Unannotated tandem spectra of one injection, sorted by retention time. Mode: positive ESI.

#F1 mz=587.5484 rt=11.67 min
dominant, above 40% of base peak: 587.5457
intermediate, 10-40%: 226.9454, 176.0634
minor, below 10%: 162.0467, 157.1246, 287.9999, 545.3109, 132.9860, 243.9409, 377.8400, 191.1092, 157.0798, 164.9138, 386.9794, 227.9558, 284.8206, 184.8839, 485.9036

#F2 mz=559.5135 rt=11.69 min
dominant, above 40% of base peak: 559.5146, 226.9514
intermediate, 10-40%: 515.3167, 516.3217, 90.9768, 199.0938, 134.9996, 149.0193, 134.0180, 273.1782, 359.0883, 286.9941, 175.0275, 354.9063, 378.8282, 159.9674, 82.9425, 132.9890

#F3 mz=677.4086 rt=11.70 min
dominant, above 40% of base peak: 677.4036
intermediate, 10-40%: 370.7272, 183.0737, 510.1478, 190.0408, 675.4671, 181.9457, 200.9485, 272.1540, 148.0320, 649.8049, 336.9262, 474.9170, 506.5588, 623.3684, 96.0667, 268.9919, 336.8414

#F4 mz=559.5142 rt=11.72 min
dominant, above 40% of base peak: 559.5134
intermediate, 10-40%: 515.3135, 90.9766, 82.9460, 463.9847, 148.9377, 516.3092, 316.2168, 120.0006, 238.0956, 254.1329, 303.8404, 308.9940, 557.3315, 157.0775, 184.9720, 213.0114, 218.9155

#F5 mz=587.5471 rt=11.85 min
dominant, above 40% of base peak: 587.5425, 474.3124
intermediate, 10-40%: 418.2495, 475.3153, 530.3701, 531.3632, 216.9199, 175.0353, 459.3338, 226.9493, 218.9205, 474.3873, 226.1096, 90.9804, 421.2685, 141.1574, 135.0023, 244.9264

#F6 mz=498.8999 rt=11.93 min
dominant, above 40% of base peak: 158.9637, 90.9745
intermediate, 10-40%: 162.0452, 226.9536, 97.0985, 230.9784, 481.2680, 245.0760, 329.1981, 282.2688, 298.9473, 371.1870, 174.0139, 260.1744, 371.1487, 467.7918
minor, below 10%: 298.2671, 459.3518

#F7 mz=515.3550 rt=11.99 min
dominant, above 40% of base peak: 515.3563, 176.0663
intermediate, 10-40%: 175.0316, 90.9749, 158.9610, 216.9148, 214.9022, 244.0520, 280.8680, 469.3134, 447.2638, 176.0946, 184.8867, 406.0612, 243.9416, 313.0443, 290.1047, 378.9720

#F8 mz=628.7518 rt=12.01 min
dominant, above 40% of base peak: 226.9489, 586.4324, 628.7527
intermediate, 10-40%: 203.1222, 354.8954, 186.1148, 244.1678, 215.1449, 467.3054, 226.9862, 258.8867, 158.9615, 125.1350, 294.9423, 91.9786, 216.9300, 345.2149, 176.0645

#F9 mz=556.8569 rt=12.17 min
dominant, above 40% of base peak: 554.3376, 218.9205, 226.9465, 216.9238, 474.3801
intermediate, 10-40%: 430.0228, 133.0807, 555.3371, 353.8039, 490.9522, 162.0460, 328.7760, 158.0198, 191.9034, 281.9581, 195.0251, 420.8835, 135.0002

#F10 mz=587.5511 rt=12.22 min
dominant, above 40% of base peak: 587.5508
intermediate, 10-40%: 216.9186, 158.9715, 459.3234, 162.0472, 130.1617, 329.2436, 176.0086, 251.0075, 194.2057, 206.8953, 218.9263, 90.9760, 349.1255, 324.0483, 270.9833, 205.7959, 305.2447

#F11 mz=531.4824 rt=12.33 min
dominant, above 40% of base peak: 531.4824
intermediate, 10-40%: 158.9664, 226.9503, 90.9749, 162.0480, 176.0618, 217.0873, 184.8851, 127.8541, 487.3845, 245.1291, 407.1234, 417.2008
minor, below 10%: 485.2977, 327.0953, 512.2444, 149.1299, 316.0128

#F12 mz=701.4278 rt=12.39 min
dominant, above 40% of base peak: 226.9493, 701.4269
intermediate, 10-40%: 698.9583, 158.9634, 362.9336, 175.0438, 430.9150, 131.0312, 602.3909, 228.9561, 107.9691, 328.0960, 177.0564, 410.8065, 176.0658, 233.2140, 234.9568, 255.0540

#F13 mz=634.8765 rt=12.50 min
dominant, above 40% of base peak: 226.9497, 158.9630
intermediate, 10-40%: 298.9653, 86.0584, 230.0434, 480.9859, 534.0560, 219.8382, 296.9785, 370.9468, 165.0235, 176.0659, 239.0917, 363.9088, 165.0899, 632.3369, 162.0137, 299.2989

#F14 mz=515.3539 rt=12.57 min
dominant, above 40% of base peak: 515.3488
intermediate, 10-40%: 469.3107, 176.0638, 513.4079, 135.0001, 175.0642, 176.0361, 380.9822, 90.9747, 148.9184, 252.8860, 318.9981, 107.9625, 175.8120, 162.0053, 194.9999, 308.9557, 471.3104

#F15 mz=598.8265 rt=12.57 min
dominant, above 40% of base peak: 226.9519, 158.9661
intermediate, 10-40%: 176.0629, 294.9456, 350.9822, 216.9225, 300.3025, 310.8455, 352.7983, 200.9497, 312.3123, 595.6935, 232.9581, 399.2111, 90.9728, 282.9768, 217.8433, 302.0102

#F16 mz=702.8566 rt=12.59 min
dominant, above 40% of base peak: 226.9479
intermediate, 10-40%: 294.9342, 158.9657, 362.9330, 363.9208, 645.3668, 157.0783, 480.8293, 175.0319, 626.3868, 255.9894, 312.0406, 571.5217, 176.0697, 320.8708, 510.3127, 471.3647
minor, below 10%: 227.9837

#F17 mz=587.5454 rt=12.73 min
dominant, above 40% of base peak: 587.5485
intermediate, 10-40%: 176.0686, 226.9502, 184.8867, 120.9828, 286.9067, 255.9716, 90.9779, 216.9174, 585.5247
minor, below 10%: 386.9582, 203.1252, 116.0765, 254.9771, 393.2089, 253.9655, 244.8425, 348.9930

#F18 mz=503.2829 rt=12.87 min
dominant, above 40% of base peak: 503.2878
intermediate, 10-40%: 501.3394, 457.2756, 399.2388, 458.2669, 501.4818, 169.0856, 163.0046, 194.0305, 311.2923, 202.8965, 250.1254, 500.3562, 353.2296, 162.0491, 87.0405, 357.1823, 334.8681

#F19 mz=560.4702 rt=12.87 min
dominant, above 40% of base peak: 90.9770, 516.3307, 174.0800, 313.0133, 468.1717, 514.4841, 140.0478, 537.8713, 155.0655, 158.9639, 218.9167, 540.3962
intermediate, 10-40%: 370.3116, 231.0607, 502.9520, 457.3056, 226.9496, 310.3075

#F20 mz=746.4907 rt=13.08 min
dominant, above 40% of base peak: 663.4502, 607.3919, 551.3269, 495.2654
intermediate, 10-40%: 685.4378, 226.9485, 608.3899, 664.4520, 744.4829, 607.1662, 608.2198, 686.4432, 84.0473, 663.5294, 84.0853, 258.1615, 200.9540, 552.3183

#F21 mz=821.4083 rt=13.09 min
dominant, above 40% of base peak: 685.4369, 686.4385
intermediate, 10-40%: 156.1373, 226.9486, 216.9247, 98.0943, 242.8560, 647.9068, 160.0758, 349.0007, 459.1342, 158.9710, 709.4632
minor, below 10%: 684.3502, 158.0175, 161.0178, 488.3284, 352.9052

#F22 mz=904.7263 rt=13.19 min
dominant, above 40% of base peak: 242.2826
intermediate, 10-40%: 430.9117, 663.4487, 243.2845, 226.9524, 498.8994
minor, below 10%: 242.1820, 362.9205, 664.4667, 158.9625, 607.3987, 362.9575, 294.9551, 242.1407, 685.4448, 904.7285, 244.2872, 551.3294

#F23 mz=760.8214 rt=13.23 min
dominant, above 40% of base peak: 226.9513
intermediate, 10-40%: 184.0719, 227.9523, 216.9199, 430.9113, 354.8964, 234.1073, 265.2562, 200.9443, 226.9809, 242.2881, 98.0826, 406.9313, 140.0617, 362.9154, 434.2390, 509.4411, 565.5250

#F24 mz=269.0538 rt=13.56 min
dominant, above 40% of base peak: 131.0009, 112.9895
intermediate, 10-40%: 149.0116, 177.0069, 86.9737, 82.9801, 98.9736, 115.0852
minor, below 10%: 84.9605, 195.0285, 116.9867, 100.9861, 236.0367, 96.0516, 192.9116, 229.8955, 132.8862, 132.0031

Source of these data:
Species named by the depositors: Homo sapiens
Mass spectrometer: maXis
Preparation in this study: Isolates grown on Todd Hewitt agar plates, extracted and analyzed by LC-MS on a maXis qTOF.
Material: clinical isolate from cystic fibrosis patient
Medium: Todd Hewitt agar
Project: CF Strains Todd Hewitt Agar
